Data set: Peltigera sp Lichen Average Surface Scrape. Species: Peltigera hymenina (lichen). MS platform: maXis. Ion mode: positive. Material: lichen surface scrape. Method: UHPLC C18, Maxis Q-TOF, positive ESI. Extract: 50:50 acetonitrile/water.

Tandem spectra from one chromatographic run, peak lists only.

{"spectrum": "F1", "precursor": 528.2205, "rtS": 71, "peaks": [[106.0673, 19], [152.0683, 18], [159.1035, 15], [163.1456, 20], [167.9058, 14], [172.0949, 24], [177.0642, 14], [190.1061, 100], [191.1142, 14], [211.1494, 16], [215.0689, 15], [215.1098, 16], [243.1481, 15], [260.0546, 14], [278.9503, 16], [280.1082, 15], [282.0603, 15], [299.1484, 17], [306.0137, 14], [325.0246, 16], [337.1160, 15], [349.1121, 17], [360.0478, 16], [365.0730, 17], [373.1142, 21], [385.3304, 17], [397.0768, 14], [399.1021, 14], [422.0878, 16], [437.9565, 15], [484.1525, 14], [491.1495, 15], [493.1497, 14], [494.2508, 18], [494.5960, 14], [513.1358, 15]]}

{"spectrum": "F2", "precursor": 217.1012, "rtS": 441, "peaks": [[88.0045, 10], [110.0290, 6], [114.0527, 7], [158.9177, 5], [176.9662, 6], [177.0085, 7], [177.9711, 5], [189.0511, 6], [200.9225, 6], [202.9986, 6], [217.1039, 100]]}

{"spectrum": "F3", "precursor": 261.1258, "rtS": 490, "peaks": [[96.9361, 27], [110.1023, 36], [123.8738, 32], [140.0490, 42], [142.0653, 26], [145.0764, 71], [149.1351, 32], [153.9815, 31], [161.9431, 29], [166.2056, 33], [170.0572, 100], [171.1401, 41], [171.9377, 30], [172.0656, 63], [181.9389, 28], [187.0237, 35], [188.0717, 74], [189.0734, 30], [189.1993, 38], [215.8931, 30], [217.0909, 35], [217.9509, 32], [218.9423, 40], [219.0188, 30], [259.0994, 27], [259.1525, 45], [259.2532, 26]]}

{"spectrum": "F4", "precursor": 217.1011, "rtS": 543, "peaks": [[82.0590, 7], [91.0533, 8], [123.9755, 7], [136.9336, 5], [149.0158, 6], [159.1010, 6], [173.0757, 7], [181.1448, 6], [190.0925, 6], [197.9965, 6], [201.9056, 5], [215.0776, 7], [215.1506, 8], [217.1044, 100]]}

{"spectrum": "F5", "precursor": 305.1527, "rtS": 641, "peaks": [[65.0487, 7], [131.0020, 8], [144.8494, 8], [147.1171, 9], [174.9939, 9], [237.8792, 7], [263.9068, 5], [267.1831, 7], [281.9265, 9], [283.3520, 9], [289.1810, 8], [305.1566, 100]]}

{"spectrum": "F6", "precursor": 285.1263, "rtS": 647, "peaks": [[56.0239, 52], [84.0652, 38], [111.9582, 40], [123.1151, 47], [146.8639, 37], [149.1350, 40], [156.1053, 38], [162.1406, 43], [167.0765, 42], [176.1307, 46], [177.1120, 66], [187.1270, 43], [192.0074, 36], [205.1712, 47], [209.9857, 52], [213.0724, 97], [215.0049, 36], [217.0937, 52], [239.0751, 48], [246.0400, 37], [246.8618, 43], [262.9386, 46], [265.1864, 38], [282.9839, 37], [283.1128, 68], [283.1757, 100]]}

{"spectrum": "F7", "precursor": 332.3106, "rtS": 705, "peaks": [[73.0264, 5], [110.1002, 5], [111.1154, 7], [152.9706, 7], [180.0031, 6], [187.9366, 6], [192.9132, 6], [203.1068, 6], [243.9622, 6], [250.9786, 7], [255.2057, 6], [256.1063, 8], [257.1584, 6], [260.2637, 5], [261.8877, 6], [268.2289, 6], [270.2771, 17], [270.3061, 7], [271.2821, 5], [272.0366, 5], [274.9066, 5], [285.8506, 5], [285.9044, 5], [290.9578, 5], [330.2778, 7], [330.3103, 7], [332.3152, 100]]}

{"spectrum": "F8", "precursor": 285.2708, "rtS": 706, "peaks": [[106.0839, 43], [122.1102, 48], [133.0789, 53], [139.1155, 53], [140.9833, 58], [144.1773, 64], [144.8928, 55], [175.1364, 56], [177.1095, 53], [187.8411, 40], [207.8656, 47], [208.1814, 40], [216.8886, 40], [219.1927, 49], [230.8595, 41], [246.9370, 50], [247.1278, 41], [268.2557, 100], [270.2744, 40], [282.8836, 40], [283.1080, 49], [283.1381, 44]]}

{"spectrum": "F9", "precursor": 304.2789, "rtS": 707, "peaks": [[98.9750, 50], [118.0883, 56], [121.1007, 39], [122.0795, 47], [155.0752, 41], [172.8682, 47], [174.8706, 36], [175.8511, 40], [189.0407, 47], [204.1777, 61], [207.0975, 40], [209.0497, 45], [219.8947, 48], [239.1677, 42], [245.9015, 64], [256.2243, 39], [256.2619, 78], [257.2672, 100], [257.7654, 42], [275.2568, 42], [277.8915, 52], [280.0257, 39], [286.2615, 40], [295.0975, 65], [299.9932, 41], [302.3038, 43]]}

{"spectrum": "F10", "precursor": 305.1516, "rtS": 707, "peaks": [[129.1049, 4], [144.9983, 3], [156.1428, 4], [171.1090, 4], [190.8649, 4], [224.2517, 4], [232.8539, 4], [244.1490, 4], [247.0091, 4], [256.2636, 10], [257.2633, 3], [268.0890, 3], [280.8589, 4], [281.9073, 4], [285.9652, 4], [303.1349, 6], [303.2272, 4], [305.1558, 100]]}

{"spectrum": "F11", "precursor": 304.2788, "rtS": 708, "peaks": [[91.0193, 91], [98.0702, 54], [112.0468, 49], [161.0630, 65], [176.9639, 46], [180.2275, 68], [192.9326, 58], [203.8450, 53], [233.0816, 47], [241.8963, 51], [246.9152, 51], [255.9662, 47], [256.2623, 46], [257.2690, 100], [263.9015, 46], [269.1751, 47], [275.2302, 46], [280.1255, 51], [296.9980, 46], [302.2172, 50]]}

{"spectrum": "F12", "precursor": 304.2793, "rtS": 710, "peaks": [[46.0108, 15], [123.0753, 14], [127.8818, 15], [137.1364, 16], [149.1325, 14], [194.9974, 19], [204.8747, 14], [208.8767, 17], [221.1918, 17], [232.1705, 19], [245.9056, 14], [249.9514, 19], [256.2637, 12], [257.0241, 16], [257.2702, 19], [274.7842, 18], [278.8672, 16], [280.8618, 16], [284.0461, 14], [302.2686, 17], [304.2825, 100]]}

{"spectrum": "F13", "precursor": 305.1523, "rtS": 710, "peaks": [[97.8868, 5], [125.9379, 4], [156.8646, 4], [159.0809, 4], [161.0172, 4], [179.1760, 4], [180.9922, 4], [184.8848, 4], [204.8519, 4], [245.8932, 4], [251.0193, 4], [256.2606, 10], [257.2603, 4], [261.0924, 4], [264.9011, 4], [268.9234, 4], [277.0687, 4], [279.9073, 4], [280.8562, 7], [290.2381, 4], [303.2355, 4], [305.1554, 100]]}

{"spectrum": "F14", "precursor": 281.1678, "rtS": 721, "peaks": [[97.0636, 8], [146.0042, 8], [153.0790, 8], [164.9022, 6], [171.0073, 8], [171.0647, 10], [190.1862, 8], [201.0443, 9], [207.1632, 7], [208.9345, 7], [209.0611, 7], [213.0309, 6], [215.9312, 7], [233.0724, 6], [235.1218, 6], [237.2746, 6], [261.1828, 8], [261.3180, 10], [279.1502, 6], [279.1908, 5], [281.1715, 100]]}

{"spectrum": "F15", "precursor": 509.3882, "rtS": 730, "peaks": [[102.0677, 6], [114.0315, 5], [147.1317, 8], [160.1144, 6], [163.1432, 6], [178.1678, 6], [199.1128, 7], [235.1429, 9], [243.2046, 5], [261.7908, 7], [314.9813, 6], [322.2606, 6], [330.1906, 8], [343.2429, 6], [385.4283, 5], [391.2448, 5], [409.3663, 5], [411.3943, 6], [417.7933, 7], [421.9858, 7], [427.7703, 6], [443.4679, 5], [453.1221, 7], [455.8462, 5], [459.3331, 6], [465.9729, 8], [467.4864, 5], [469.7958, 6], [479.6569, 6], [488.9536, 5], [489.9860, 7], [491.0395, 6], [493.3268, 6], [495.2738, 6], [507.2873, 6], [509.3951, 100]]}

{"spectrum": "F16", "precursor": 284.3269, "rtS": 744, "peaks": [[81.0902, 4], [115.9632, 5], [121.1028, 6], [122.1014, 4], [133.0885, 5], [149.0962, 4], [167.9705, 5], [170.1858, 5], [183.9309, 5], [194.2507, 4], [197.9296, 5], [201.9115, 6], [211.1150, 5], [225.2152, 4], [243.0833, 4], [244.0213, 4], [245.8872, 5], [263.8672, 5], [264.0404, 5], [265.1638, 5], [281.8235, 4], [284.3297, 100]]}

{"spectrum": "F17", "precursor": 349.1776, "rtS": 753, "peaks": [[128.9646, 7], [203.1408, 10], [207.9000, 8], [221.1151, 7], [283.8686, 11], [284.8688, 8], [285.8741, 8], [288.9202, 7], [306.8956, 7], [307.8632, 9], [313.8734, 7], [318.9146, 9], [330.2524, 10], [340.8726, 10], [344.8712, 7], [347.1571, 5], [347.2081, 9], [349.1794, 100]]}

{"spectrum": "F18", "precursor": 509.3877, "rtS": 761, "peaks": [[107.0888, 8], [148.0677, 6], [149.1352, 8], [155.1025, 6], [163.1484, 7], [176.1468, 7], [226.9601, 6], [257.1650, 7], [280.8589, 6], [316.9559, 6], [330.8353, 6], [381.7958, 7], [405.7307, 7], [409.1610, 6], [410.1606, 6], [422.1950, 7], [440.8403, 6], [443.8207, 9], [449.3773, 6], [450.3774, 7], [451.3748, 7], [463.0053, 7], [464.7886, 6], [465.8576, 6], [472.4967, 6], [473.2065, 6], [490.3173, 7], [507.3843, 14], [509.3936, 100]]}

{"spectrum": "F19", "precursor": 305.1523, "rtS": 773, "peaks": [[66.8803, 57], [123.1196, 89], [127.0013, 71], [133.1042, 71], [141.1725, 70], [150.9710, 68], [151.0004, 60], [165.8928, 68], [176.8634, 100], [200.9879, 70], [207.1089, 59], [216.1390, 63], [222.8262, 62], [229.0337, 95], [232.9510, 57], [237.8744, 76], [240.7740, 70], [247.1342, 73], [264.7914, 63], [284.8085, 79], [294.9162, 57], [303.1383, 56]]}

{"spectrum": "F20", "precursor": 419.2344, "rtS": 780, "peaks": [[98.9808, 6], [169.1228, 5], [175.0942, 5], [188.9611, 7], [233.7442, 5], [253.0353, 6], [263.0322, 6], [265.7863, 6], [275.1474, 7], [286.9990, 7], [305.1790, 5], [321.2040, 5], [337.9574, 6], [344.8046, 5], [345.3037, 8], [347.8529, 8], [374.3535, 8], [378.7951, 5], [419.2377, 100]]}

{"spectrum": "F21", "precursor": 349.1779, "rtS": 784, "peaks": [[118.9420, 61], [121.1006, 94], [143.0706, 65], [148.0556, 73], [164.1211, 63], [171.1271, 71], [178.9979, 77], [190.1259, 85], [204.9833, 56], [246.8370, 60], [254.8466, 65], [267.8804, 68], [274.9893, 69], [275.0190, 77], [278.2167, 82], [278.8976, 61], [279.9124, 74], [283.8688, 60], [290.2217, 56], [306.0492, 100], [307.2655, 65], [308.8690, 68], [327.9130, 98], [332.1869, 73], [333.0072, 66], [347.0557, 68], [347.0927, 84], [347.2425, 63]]}

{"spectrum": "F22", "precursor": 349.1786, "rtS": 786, "peaks": [[149.9041, 6], [162.9273, 5], [176.1440, 6], [181.9549, 5], [192.9933, 5], [194.0842, 6], [219.0895, 7], [238.9890, 5], [249.1060, 5], [255.0423, 6], [255.2501, 5], [256.2049, 7], [260.0261, 6], [261.2278, 6], [272.9795, 5], [274.9825, 6], [283.8839, 5], [288.8532, 6], [289.9062, 7], [305.9096, 7], [307.8587, 5], [308.8862, 6], [309.2361, 5], [313.2425, 5], [323.0402, 6], [326.1599, 8], [326.8684, 5], [331.3782, 6], [346.2549, 7], [347.1703, 5], [347.2084, 5], [347.2853, 5], [349.1831, 100]]}

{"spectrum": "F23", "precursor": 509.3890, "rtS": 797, "peaks": [[95.0797, 4], [119.0854, 5], [123.1153, 4], [149.1280, 4], [159.1164, 4], [163.1460, 7], [178.9660, 5], [190.9666, 4], [191.1785, 4], [203.1841, 5], [219.1956, 4], [278.8778, 4], [282.0342, 4], [285.0135, 4], [305.2350, 4], [308.8726, 4], [316.2017, 4], [327.3072, 4], [328.2339, 4], [339.0564, 4], [349.2580, 5], [409.3670, 4], [415.4013, 5], [420.8058, 4], [430.1290, 4], [438.2784, 4], [450.3648, 4], [457.7485, 5], [465.1578, 4], [489.2558, 5], [493.9689, 4], [495.4297, 5], [503.8156, 4], [504.4501, 4], [507.3661, 4], [509.3954, 100]]}

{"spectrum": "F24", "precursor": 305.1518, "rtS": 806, "peaks": [[190.8649, 26], [209.1505, 24], [213.9908, 30], [218.9131, 21], [219.8859, 21], [220.9290, 23], [227.9177, 23], [233.0574, 27], [239.1524, 22], [247.8827, 20], [249.1817, 100], [263.1295, 28], [263.3200, 22], [269.9465, 23], [270.7778, 26], [281.9073, 20], [285.1850, 25], [303.2771, 21]]}

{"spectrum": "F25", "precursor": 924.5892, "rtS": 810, "peaks": [[437.1922, 100], [438.1933, 26], [439.1967, 11], [565.9635, 5], [922.0070, 85], [923.0114, 19]]}

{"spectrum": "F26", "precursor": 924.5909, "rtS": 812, "peaks": [[437.1933, 100], [438.1936, 26], [439.1997, 10], [677.9774, 4], [789.9695, 5], [790.0118, 5], [791.0009, 6], [922.0090, 99], [923.0092, 26]]}

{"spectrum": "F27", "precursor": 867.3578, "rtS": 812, "peaks": [[453.1666, 100], [454.1677, 21], [455.1681, 10]]}

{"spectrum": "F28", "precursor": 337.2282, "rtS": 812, "peaks": [[123.0378, 34], [130.1516, 26], [137.8786, 34], [180.8076, 29], [185.0066, 29], [200.1787, 27], [211.1409, 24], [239.1575, 100], [240.1612, 30], [245.0856, 30], [259.8655, 26], [261.1761, 26], [278.3325, 24], [280.1284, 25], [298.8561, 24], [303.7828, 30], [324.1535, 32], [326.7531, 30], [335.1705, 28], [335.3062, 26]]}

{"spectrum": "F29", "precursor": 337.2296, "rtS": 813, "peaks": [[98.1095, 3], [107.1031, 4], [122.0530, 3], [136.0549, 2], [139.0661, 2], [161.9988, 3], [175.0784, 3], [193.1731, 3], [196.9004, 3], [198.2236, 3], [214.8591, 2], [227.0798, 3], [234.0518, 3], [236.0797, 3], [237.9563, 2], [239.1635, 14], [240.1642, 3], [257.1711, 3], [275.6925, 3], [284.1940, 3], [291.1444, 3], [291.2667, 2], [293.8983, 3], [299.7240, 3], [316.7325, 3], [335.2070, 3], [335.2434, 3], [337.2340, 100]]}

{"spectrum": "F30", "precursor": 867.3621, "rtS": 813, "peaks": [[453.1654, 100], [454.1728, 23], [455.1606, 11]]}

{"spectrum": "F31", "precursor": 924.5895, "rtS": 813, "peaks": [[437.1920, 100], [438.1962, 37], [439.1948, 7], [555.7628, 4], [677.9547, 5], [767.8366, 4], [789.9861, 5], [922.0112, 86], [923.0154, 30]]}

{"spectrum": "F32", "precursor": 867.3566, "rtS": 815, "peaks": [[101.8910, 6], [282.0909, 7], [357.8915, 5], [382.8736, 5], [383.9883, 5], [389.1026, 5], [405.8387, 6], [438.1994, 5], [447.9349, 5], [453.0422, 6], [453.1672, 100], [454.1691, 37], [455.1646, 33], [456.1670, 11], [511.4024, 5], [529.7661, 5], [600.2119, 5], [674.5987, 5]]}

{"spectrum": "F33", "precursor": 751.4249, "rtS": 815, "peaks": [[337.2344, 100], [338.2351, 18], [339.2351, 6], [437.1944, 15], [438.1980, 6]]}

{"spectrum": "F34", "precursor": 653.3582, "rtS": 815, "peaks": [[264.2572, 4], [280.7553, 6], [437.1915, 100], [438.1973, 28], [439.2021, 11], [440.1998, 6]]}

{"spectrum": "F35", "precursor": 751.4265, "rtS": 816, "peaks": [[336.2693, 4], [337.2347, 100], [338.2359, 18], [339.2381, 4], [437.1932, 26], [438.1922, 8]]}

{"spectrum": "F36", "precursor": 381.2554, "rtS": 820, "peaks": [[83.9303, 2], [85.8760, 3], [148.9820, 3], [171.0599, 14], [172.0710, 3], [173.0774, 2], [196.1443, 2], [228.2330, 2], [237.1862, 3], [245.2166, 2], [247.1684, 3], [261.0797, 2], [286.7732, 2], [322.2608, 3], [328.9370, 2], [332.6982, 3], [333.1631, 2], [341.9353, 4], [343.2836, 3], [344.0806, 2], [344.2135, 2], [357.0070, 2], [357.3605, 2], [364.0359, 3], [377.6919, 2], [381.2603, 100]]}

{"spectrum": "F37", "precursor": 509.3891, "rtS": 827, "peaks": [[109.1083, 3], [139.1460, 3], [150.1479, 3], [150.9392, 3], [151.1495, 3], [161.1286, 3], [189.1527, 4], [205.1029, 3], [205.1866, 3], [226.9509, 3], [229.2023, 4], [236.0719, 3], [237.1158, 3], [293.2023, 11], [294.0315, 4], [294.2192, 4], [298.0449, 4], [305.0296, 3], [315.1582, 4], [331.2732, 4], [373.6916, 4], [373.8455, 3], [395.8133, 3], [402.9089, 4], [408.8956, 4], [409.3948, 3], [413.8001, 3], [417.2731, 4], [426.3517, 3], [431.0785, 3], [449.1825, 3], [449.3755, 5], [486.1610, 3], [491.5252, 3], [503.3729, 4], [509.3952, 100]]}

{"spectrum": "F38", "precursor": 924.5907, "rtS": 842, "peaks": [[436.3304, 4], [437.1891, 46], [438.1915, 19], [677.9731, 4], [789.9916, 7], [922.0130, 100], [923.0206, 25]]}

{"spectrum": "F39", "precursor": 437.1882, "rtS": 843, "peaks": [[105.1186, 8], [114.9794, 5], [155.0107, 5], [155.1446, 7], [174.0241, 5], [242.0635, 5], [243.1640, 5], [285.1714, 5], [291.8820, 6], [303.1170, 3], [304.2759, 5], [307.8798, 7], [316.8035, 5], [321.2721, 5], [323.7956, 7], [336.2694, 5], [337.2750, 10], [337.7894, 6], [339.2505, 6], [355.1819, 5], [358.3812, 6], [378.7451, 5], [383.3339, 5], [392.1671, 10], [393.7097, 5], [401.1572, 5], [401.3406, 8], [409.3748, 5], [409.4111, 8], [418.2414, 5], [419.2474, 6], [421.3617, 18], [432.9568, 7], [434.3909, 5], [435.3757, 4], [437.1923, 100]]}

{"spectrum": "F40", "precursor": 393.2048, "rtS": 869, "peaks": [[112.0362, 7], [124.8304, 8], [141.9705, 8], [156.0830, 7], [163.9630, 7], [181.1022, 9], [268.1791, 5], [269.1796, 8], [288.9582, 9], [289.1308, 7], [329.0203, 7], [351.0081, 9], [351.8327, 9], [373.7455, 7], [390.9775, 7], [391.1114, 10], [393.2077, 100]]}
